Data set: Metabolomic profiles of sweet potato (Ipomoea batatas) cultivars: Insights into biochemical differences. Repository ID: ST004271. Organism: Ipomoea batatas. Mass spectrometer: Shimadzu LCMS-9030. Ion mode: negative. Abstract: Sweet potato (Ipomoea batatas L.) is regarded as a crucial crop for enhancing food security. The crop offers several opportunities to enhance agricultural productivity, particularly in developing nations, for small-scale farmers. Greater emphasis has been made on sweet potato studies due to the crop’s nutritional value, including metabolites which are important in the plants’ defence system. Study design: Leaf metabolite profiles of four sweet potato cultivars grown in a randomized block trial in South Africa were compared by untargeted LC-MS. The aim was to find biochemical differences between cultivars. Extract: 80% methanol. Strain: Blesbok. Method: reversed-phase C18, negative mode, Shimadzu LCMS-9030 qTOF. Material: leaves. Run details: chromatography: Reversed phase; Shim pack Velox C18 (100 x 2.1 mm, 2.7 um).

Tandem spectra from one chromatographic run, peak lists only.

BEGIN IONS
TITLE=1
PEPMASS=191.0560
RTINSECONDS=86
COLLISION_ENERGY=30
111.009 100
END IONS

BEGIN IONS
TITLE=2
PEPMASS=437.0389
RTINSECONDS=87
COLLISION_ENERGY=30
170.960 58
179.034 64
216.991 100
234.993 82
275.023 54
391.046 63
END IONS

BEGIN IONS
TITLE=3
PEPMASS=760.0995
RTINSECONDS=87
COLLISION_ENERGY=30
197.221 24
407.008 100
408.010 15
END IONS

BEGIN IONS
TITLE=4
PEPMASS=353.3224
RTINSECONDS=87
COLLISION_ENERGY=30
134.037 9
135.045 83
161.025 4
179.035 31
191.056 100
END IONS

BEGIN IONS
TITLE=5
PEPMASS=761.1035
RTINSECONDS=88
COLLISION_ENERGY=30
407.009 100
408.016 23
END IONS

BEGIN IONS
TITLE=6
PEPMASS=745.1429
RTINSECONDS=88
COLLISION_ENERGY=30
353.091 16
375.069 19
391.045 100
391.651 7
END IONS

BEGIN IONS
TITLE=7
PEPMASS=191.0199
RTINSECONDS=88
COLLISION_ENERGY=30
109.030 100
END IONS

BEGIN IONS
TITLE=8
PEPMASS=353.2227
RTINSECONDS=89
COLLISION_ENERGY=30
134.037 9
135.045 85
179.035 34
191.056 100
END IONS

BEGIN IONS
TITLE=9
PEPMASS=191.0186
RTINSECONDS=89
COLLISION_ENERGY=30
111.008 100
END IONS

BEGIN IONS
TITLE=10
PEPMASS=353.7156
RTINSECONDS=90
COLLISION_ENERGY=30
111.044 5
128.042 4
134.036 6
135.045 83
136.048 78
174.048 4
179.035 20
180.038 39
191.056 100
191.138 4
192.059 92
END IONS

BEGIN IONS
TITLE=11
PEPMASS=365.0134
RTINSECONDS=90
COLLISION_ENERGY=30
139.139 26
153.019 73
210.991 100
END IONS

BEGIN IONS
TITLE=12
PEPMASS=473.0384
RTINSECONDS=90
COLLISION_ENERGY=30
179.035 33
191.056 100
201.016 38
375.070 69
END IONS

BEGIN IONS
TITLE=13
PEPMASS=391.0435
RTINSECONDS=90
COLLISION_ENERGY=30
134.036 22
135.045 43
173.001 23
179.036 37
216.991 100
END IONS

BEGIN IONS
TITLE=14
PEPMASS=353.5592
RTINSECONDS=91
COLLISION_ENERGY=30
127.041 4
134.037 11
135.045 100
136.048 52
162.028 4
173.045 4
179.035 40
180.038 24
191.055 95
192.060 42
END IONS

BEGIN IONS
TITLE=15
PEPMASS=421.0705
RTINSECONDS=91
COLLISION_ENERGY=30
135.047 8
157.027 15
173.047 4
179.035 40
191.054 7
201.017 100
259.030 8
375.069 78
END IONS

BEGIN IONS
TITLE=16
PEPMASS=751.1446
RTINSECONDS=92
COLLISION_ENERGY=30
375.072 100
END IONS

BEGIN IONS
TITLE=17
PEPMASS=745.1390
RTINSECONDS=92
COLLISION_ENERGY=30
191.057 7
353.087 12
375.071 9
391.044 100
END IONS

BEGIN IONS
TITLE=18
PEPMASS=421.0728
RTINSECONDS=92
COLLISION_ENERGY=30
135.046 10
157.027 9
179.035 54
191.057 7
200.993 5
201.016 77
375.069 100
END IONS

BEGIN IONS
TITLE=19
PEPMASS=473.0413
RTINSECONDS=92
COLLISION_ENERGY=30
179.035 59
191.055 100
375.067 33
END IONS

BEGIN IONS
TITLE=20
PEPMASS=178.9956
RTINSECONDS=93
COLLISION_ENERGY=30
134.038 100
END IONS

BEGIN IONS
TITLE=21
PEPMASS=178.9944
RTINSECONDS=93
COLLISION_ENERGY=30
163.116 100
END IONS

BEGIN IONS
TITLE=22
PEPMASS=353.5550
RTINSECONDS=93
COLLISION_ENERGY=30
134.037 7
135.044 100
136.048 33
162.029 5
173.045 5
174.053 5
179.035 21
180.040 17
191.055 89
192.059 45
END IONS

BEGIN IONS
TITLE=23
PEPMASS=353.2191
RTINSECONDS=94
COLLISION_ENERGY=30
134.037 10
135.045 78
179.035 33
191.056 100
END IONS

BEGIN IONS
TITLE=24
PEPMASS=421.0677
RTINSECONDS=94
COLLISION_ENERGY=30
134.038 7
135.044 8
157.025 13
173.046 9
179.035 52
201.016 74
375.070 100
END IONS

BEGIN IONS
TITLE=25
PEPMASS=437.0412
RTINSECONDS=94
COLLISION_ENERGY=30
170.962 70
216.991 89
275.014 100
391.041 97
END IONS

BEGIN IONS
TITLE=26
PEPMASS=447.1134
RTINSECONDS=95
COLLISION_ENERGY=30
152.013 89
447.111 100
END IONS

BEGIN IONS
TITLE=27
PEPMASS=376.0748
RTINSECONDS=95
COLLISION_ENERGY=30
135.041 73
179.033 31
201.016 100
202.021 57
END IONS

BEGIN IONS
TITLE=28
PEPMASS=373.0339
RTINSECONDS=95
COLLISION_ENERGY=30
149.060 68
193.050 78
233.047 100
END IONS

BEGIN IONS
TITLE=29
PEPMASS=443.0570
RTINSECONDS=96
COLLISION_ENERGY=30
191.057 38
201.017 42
375.070 100
END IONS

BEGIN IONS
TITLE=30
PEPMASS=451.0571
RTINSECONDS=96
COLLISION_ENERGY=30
135.045 61
179.037 82
191.056 100
END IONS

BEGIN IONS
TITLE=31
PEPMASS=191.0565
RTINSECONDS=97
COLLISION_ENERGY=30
111.009 100
END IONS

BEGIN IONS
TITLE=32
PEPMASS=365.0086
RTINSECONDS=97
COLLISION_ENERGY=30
120.995 100
153.021 67
END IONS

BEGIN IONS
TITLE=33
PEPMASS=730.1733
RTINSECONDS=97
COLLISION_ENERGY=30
375.068 100
376.075 72
END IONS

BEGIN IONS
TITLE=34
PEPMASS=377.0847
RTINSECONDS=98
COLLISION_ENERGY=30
161.027 100
356.259 30
END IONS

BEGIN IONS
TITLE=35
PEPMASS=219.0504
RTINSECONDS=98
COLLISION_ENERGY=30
111.008 100
END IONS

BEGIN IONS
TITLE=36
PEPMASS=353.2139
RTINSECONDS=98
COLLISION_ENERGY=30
127.040 5
134.036 8
135.045 85
161.024 4
179.035 35
191.056 100
END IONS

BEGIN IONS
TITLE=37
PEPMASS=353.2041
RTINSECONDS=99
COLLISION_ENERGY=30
111.045 4
134.037 11
135.045 97
135.111 4
173.044 4
179.035 38
191.056 100
END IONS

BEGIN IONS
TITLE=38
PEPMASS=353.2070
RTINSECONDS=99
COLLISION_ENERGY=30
134.037 9
135.045 89
179.035 36
191.056 100
END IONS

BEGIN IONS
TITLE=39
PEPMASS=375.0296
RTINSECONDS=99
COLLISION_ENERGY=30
134.036 21
135.046 31
149.060 13
157.028 49
161.023 10
179.034 47
201.017 100
END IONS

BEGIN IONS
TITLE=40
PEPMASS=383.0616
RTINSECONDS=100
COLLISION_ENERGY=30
149.060 100
219.030 84
END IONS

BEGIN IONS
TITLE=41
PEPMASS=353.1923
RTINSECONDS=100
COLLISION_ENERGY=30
127.039 4
134.036 7
135.045 77
173.045 4
179.035 38
191.056 100
END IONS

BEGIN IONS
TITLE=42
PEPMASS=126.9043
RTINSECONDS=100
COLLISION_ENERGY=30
126.906 100
END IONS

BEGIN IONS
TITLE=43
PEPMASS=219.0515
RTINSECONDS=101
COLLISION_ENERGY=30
111.008 100
END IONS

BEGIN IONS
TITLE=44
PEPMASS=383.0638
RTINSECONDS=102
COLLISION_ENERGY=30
149.060 100
END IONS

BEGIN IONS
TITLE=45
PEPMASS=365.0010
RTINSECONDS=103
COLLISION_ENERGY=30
120.996 100
123.121 26
END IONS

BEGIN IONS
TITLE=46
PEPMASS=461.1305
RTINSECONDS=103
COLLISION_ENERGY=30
341.087 100
END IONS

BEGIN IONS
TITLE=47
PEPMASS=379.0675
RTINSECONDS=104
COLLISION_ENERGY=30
122.057 31
173.044 100
END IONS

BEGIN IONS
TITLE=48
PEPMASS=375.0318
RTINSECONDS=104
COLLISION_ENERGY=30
134.039 16
135.046 45
149.061 36
201.017 100
END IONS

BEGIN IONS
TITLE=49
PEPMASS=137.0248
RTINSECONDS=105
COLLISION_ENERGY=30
108.021 100
END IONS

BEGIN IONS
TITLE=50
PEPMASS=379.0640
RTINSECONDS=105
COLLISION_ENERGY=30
173.045 100
END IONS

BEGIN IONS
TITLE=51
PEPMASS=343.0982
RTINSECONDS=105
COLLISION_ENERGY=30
121.029 100
END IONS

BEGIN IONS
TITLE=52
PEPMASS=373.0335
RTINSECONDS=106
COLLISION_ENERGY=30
149.061 100
END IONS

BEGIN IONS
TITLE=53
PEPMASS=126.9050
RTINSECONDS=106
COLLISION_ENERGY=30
126.906 100
END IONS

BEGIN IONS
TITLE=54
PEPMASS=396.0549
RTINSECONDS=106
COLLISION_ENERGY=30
150.003 12
173.045 100
END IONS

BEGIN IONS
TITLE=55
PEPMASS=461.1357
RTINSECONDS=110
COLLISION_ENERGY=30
137.022 80
239.053 84
341.091 100
END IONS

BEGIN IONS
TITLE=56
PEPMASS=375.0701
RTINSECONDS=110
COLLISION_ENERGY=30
135.046 100
END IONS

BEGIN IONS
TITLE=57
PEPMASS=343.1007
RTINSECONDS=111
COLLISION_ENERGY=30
254.492 100
END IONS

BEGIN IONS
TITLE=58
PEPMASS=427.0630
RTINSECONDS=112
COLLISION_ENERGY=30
243.067 100
END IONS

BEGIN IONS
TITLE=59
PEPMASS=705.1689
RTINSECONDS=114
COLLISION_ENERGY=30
513.107 100
END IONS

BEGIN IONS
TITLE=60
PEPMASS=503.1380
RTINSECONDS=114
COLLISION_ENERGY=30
161.024 100
END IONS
